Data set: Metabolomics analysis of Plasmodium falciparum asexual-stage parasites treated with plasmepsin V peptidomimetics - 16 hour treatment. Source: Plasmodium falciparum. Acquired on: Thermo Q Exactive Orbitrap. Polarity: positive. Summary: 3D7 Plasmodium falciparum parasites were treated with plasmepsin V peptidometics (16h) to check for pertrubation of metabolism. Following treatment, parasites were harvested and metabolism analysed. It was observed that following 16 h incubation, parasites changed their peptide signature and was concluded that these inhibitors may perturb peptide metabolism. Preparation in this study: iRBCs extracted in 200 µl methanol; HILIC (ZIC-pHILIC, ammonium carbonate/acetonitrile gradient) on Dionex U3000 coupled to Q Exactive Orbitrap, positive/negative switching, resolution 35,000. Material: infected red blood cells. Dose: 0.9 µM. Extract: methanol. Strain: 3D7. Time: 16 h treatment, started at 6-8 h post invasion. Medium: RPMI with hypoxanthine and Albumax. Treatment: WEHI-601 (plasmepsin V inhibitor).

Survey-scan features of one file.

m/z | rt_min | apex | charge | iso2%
663.847 | 27.59 | 7.5e4 | - | -
654.827 | 27.59 | 4.5e4 | - | -
195.065 | 27.59 | 4.3e4 | - | -
152.128 | 27.59 | 3.8e4 | - | -
227.151 | 27.61 | 1.7e5 | - | -
486.866 | 27.61 | 1.2e5 | - | -
621.854 | 27.61 | 9.9e4 | - | -
579.863 | 27.61 | 9.3e4 | - | -
317.172 | 27.61 | 8.5e4 | - | -
570.848 | 27.61 | 7.8e4 | - | -
183.138 | 27.61 | 7.1e4 | - | -
135.101 | 27.61 | 7.1e4 | - | -
244.190 | 27.61 | 6.0e4 | - | -
800.809 | 27.62 | 1.6e5 | - | -
402.882 | 27.62 | 1.5e5 | - | -
716.829 | 27.62 | 1.3e5 | - | -
171.112 | 27.62 | 1.3e5 | - | -
191.179 | 27.62 | 9.2e4 | - | -
151.111 | 27.62 | 7.9e4 | - | -
213.148 | 27.62 | 7.1e4 | - | -
210.148 | 27.62 | 5.0e4 | - | -
185.042 | 27.62 | 4.5e4 | - | -
778.827 | 27.62 | 4.3e4 | - | -
209.154 | 27.64 | 2.6e5 | - | -
167.034 | 27.64 | 1.6e5 | - | -
197.154 | 27.64 | 9.2e4 | - | -
248.162 | 27.64 | 4.2e4 | - | -
380.874 | 27.65 | 1.5e5 | - | -
200.074 | 27.65 | 1.2e5 | - | -
705.835 | 27.65 | 9.9e4 | - | -
183.101 | 27.65 | 8.9e4 | - | -
211.133 | 27.65 | 5.1e4 | - | -
224.100 | 27.65 | 5.0e4 | - | -
235.118 | 27.65 | 3.5e4 | - | -
214.090 | 27.67 | 3.3e5 | - | -
268.190 | 27.67 | 2.1e5 | - | -
413.860 | 27.67 | 1.4e5 | - | -
290.186 | 27.67 | 1.4e5 | - | -
242.175 | 27.67 | 1.3e5 | - | -
343.153 | 27.67 | 1.2e5 | - | -
225.148 | 27.67 | 1.0e5 | - | -
181.122 | 27.67 | 6.1e4 | - | -
239.200 | 27.67 | 6.1e4 | - | -
453.237 | 27.69 | 2.5e5 | - | -
340.190 | 27.69 | 2.3e5 | - | -
179.106 | 27.69 | 2.2e5 | - | -
129.127 | 27.69 | 2.2e5 | - | -
340.314 | 27.69 | 1.9e5 | - | -
212.164 | 27.69 | 1.2e5 | - | -
211.169 | 27.69 | 1.1e5 | - | -
326.281 | 27.69 | 1.1e5 | - | -
358.917 | 27.69 | 1.1e5 | - | -
271.189 | 27.69 | 5.5e4 | - | -
197.117 | 27.69 | 5.3e4 | - | -
171.138 | 27.69 | 4.9e4 | - | -
185.117 | 27.69 | 4.8e4 | - | -
226.180 | 27.70 | 2.2e5 | - | -
227.138 | 27.70 | 2.2e5 | - | -
453.428 | 27.70 | 2.1e5 | - | -
177.054 | 27.70 | 2.0e5 | - | -
111.117 | 27.70 | 1.8e5 | - | -
294.206 | 27.70 | 1.7e5 | - | -
447.915 | 27.70 | 1.7e5 | - | -
305.251 | 27.70 | 1.5e5 | - | -
287.221 | 27.70 | 1.4e5 | - | -
252.928 | 27.70 | 1.3e5 | - | -
453.597 | 27.70 | 1.3e5 | - | -
251.164 | 27.70 | 1.2e5 | - | -
195.138 | 27.70 | 1.2e5 | - | -
340.420 | 27.70 | 1.1e5 | - | -
246.169 | 27.70 | 7.0e4 | - | -
215.164 | 27.70 | 6.4e4 | - | -
324.216 | 27.72 | 2.6e5 | - | -
430.887 | 27.72 | 2.1e5 | - | -
632.846 | 27.72 | 1.9e5 | - | -
129.102 | 27.72 | 1.5e5 | - | -
223.169 | 27.72 | 1.4e5 | - | -
254.174 | 27.72 | 1.4e5 | - | -
332.257 | 27.72 | 1.4e5 | - | -
235.169 | 27.72 | 7.6e4 | - | -
280.162 | 27.73 | 3.5e5 | - | -
177.127 | 27.73 | 1.8e5 | - | -
360.181 | 27.73 | 1.4e5 | - | -
177.091 | 27.73 | 6.6e4 | - | -
159.112 | 27.73 | 5.8e4 | - | -
288.253 | 27.75 | 1.6e5 | - | -
316.284 | 27.75 | 1.6e5 | - | -
216.232 | 27.75 | 5.2e4 | - | -
498.340 | 27.76 | 2.6e5 | - | -
397.283 | 27.76 | 1.8e5 | - | -
224.164 | 27.76 | 7.9e4 | - | -
273.237 | 27.76 | 7.6e4 | - | -
194.154 | 27.78 | 1.9e5 | - | -
464.882 | 27.78 | 1.8e5 | - | -
169.122 | 27.78 | 5.8e4 | - | -
331.001 | 27.79 | 3.0e5 | - | -
142.122 | 27.79 | 3.0e5 | - | -
173.081 | 27.79 | 2.9e5 | - | -
121.072 | 27.79 | 2.3e5 | - | -
405.198 | 27.79 | 2.2e5 | - | -
244.227 | 27.79 | 2.0e5 | - | -
548.865 | 27.79 | 1.8e5 | - | -
299.220 | 27.79 | 9.6e4 | - | -
172.133 | 27.79 | 7.9e4 | - | -
111.044 | 27.79 | 7.7e4 | - | -
163.133 | 27.81 | 3.1e5 | - | -
227.145 | 27.81 | 1.6e5 | - | -
473.378 | 27.81 | 1.3e5 | - | -
400.243 | 27.83 | 3.4e5 | - | -
310.242 | 27.83 | 2.5e5 | - | -
301.141 | 27.83 | 2.2e5 | - | -
454.848 | 27.83 | 2.2e5 | - | -
340.428 | 27.83 | 1.7e5 | - | -
453.604 | 27.83 | 1.2e5 | - | -
208.169 | 27.83 | 9.0e4 | - | -
171.149 | 27.84 | 3.9e5 | - | -
227.213 | 27.84 | 3.8e5 | - | -
227.130 | 27.84 | 2.7e5 | - | -
499.403 | 27.86 | 2.9e5 | - | -
619.478 | 27.86 | 2.5e5 | - | -
207.159 | 27.86 | 1.3e5 | - | -
232.189 | 27.86 | 9.9e4 | - | -
380.900 | 27.87 | 1.4e5 | - | -
239.161 | 27.89 | 3.4e5 | - | -
383.216 | 27.89 | 2.6e5 | - | -
453.093 | 27.89 | 2.2e5 | - | -
363.289 | 27.90 | 3.1e5 | - | -
138.091 | 27.90 | 2.8e5 | - | -
435.331 | 27.93 | 4.1e5 | - | -
340.880 | 27.93 | 3.1e5 | - | -
262.164 | 27.93 | 3.0e5 | - | -
716.830 | 27.93 | 1.6e5 | - | -
215.175 | 27.95 | 2.9e5 | - | -
363.244 | 27.95 | 1.9e5 | - | -
464.881 | 27.95 | 1.5e5 | - | -
446.844 | 27.95 | 1.5e5 | - | -
680.451 | 27.96 | 2.0e5 | - | -
340.816 | 27.96 | 1.8e5 | - | -
340.830 | 27.98 | 3.2e5 | - | -
97.684 | 27.98 | 1.6e5 | - | -
566.427 | 27.99 | 3.4e5 | - | -
210.149 | 27.99 | 1.4e5 | - | -
679.630 | 28.01 | 4.2e5 | - | -
266.232 | 28.01 | 3.5e5 | - | -
468.205 | 28.02 | 3.1e5 | - | -
340.339 | 28.04 | 4.2e5 | - | -
461.855 | 28.05 | 1.7e5 | - | -
85.189 | 28.05 | 1.4e5 | - | -
404.232 | 28.07 | 4.1e5 | - | -
340.416 | 28.09 | 1.7e5 | - | -
213.177 | 28.12 | 1.3e5 | - | -
680.451 | 28.15 | 2.0e5 | - | -
92.044 | 28.15 | 1.1e5 | - | -
227.137 | 28.16 | 1.7e5 | - | -
373.232 | 28.18 | 3.6e5 | - | -
452.359 | 28.21 | 3.4e5 | - | -
143.118 | 28.21 | 1.9e5 | - | -
340.691 | 28.21 | 1.8e5 | - | -
348.256 | 28.21 | 1.6e5 | - | -
435.332 | 28.22 | 3.5e5 | - | -
230.247 | 28.22 | 1.3e5 | - | -
169.876 | 28.22 | 1.2e5 | - | -
340.880 | 28.24 | 3.6e5 | - | -
400.243 | 28.25 | 1.4e5 | - | -
461.855 | 28.28 | 3.9e5 | - | -
213.178 | 28.30 | 2.2e5 | - | -
218.154 | 28.33 | 1.8e5 | - | -
340.717 | 28.35 | 2.3e5 | - | -
226.180 | 28.35 | 1.5e5 | - | -
113.585 | 28.35 | 4.4e4 | - | -
340.431 | 28.38 | 6.8e4 | - | -
150.091 | 28.39 | 1.1e5 | - | -
121.072 | 28.41 | 2.4e5 | - | -
327.008 | 28.41 | 1.4e5 | - | -
393.864 | 28.41 | 8.5e4 | - | -
142.122 | 28.41 | 8.0e4 | - | -
136.076 | 28.42 | 8.9e4 | - | -
326.280 | 28.42 | 8.6e4 | - | -
229.144 | 28.42 | 7.8e4 | - | -
453.429 | 28.42 | 7.4e4 | - | -
163.123 | 28.42 | 7.2e4 | - | -
383.216 | 28.42 | 7.0e4 | - | -
310.242 | 28.42 | 4.3e4 | - | -
150.112 | 28.44 | 5.6e4 | - | -
205.086 | 28.44 | 3.7e4 | - | -
258.134 | 28.46 | 6.9e4 | - | -
530.829 | 28.47 | 4.8e4 | - | -
227.145 | 28.47 | 4.2e4 | - | -
120.055 | 28.50 | 1.1e5 | - | -
195.065 | 28.50 | 4.1e4 | - | -
165.066 | 28.52 | 1.1e5 | - | -
495.883 | 28.52 | 8.5e4 | - | -
222.112 | 28.52 | 7.3e4 | - | -
131.118 | 28.52 | 4.7e4 | - | -
349.766 | 28.52 | 3.5e4 | - | -
122.060 | 28.54 | 3.7e5 | 1 | -
179.064 | 28.54 | 5.5e4 | - | -
112.050 | 28.54 | 5.1e4 | - | -
843.300 | 28.54 | 4.2e4 | - | -
174.128 | 28.54 | 3.8e4 | - | -
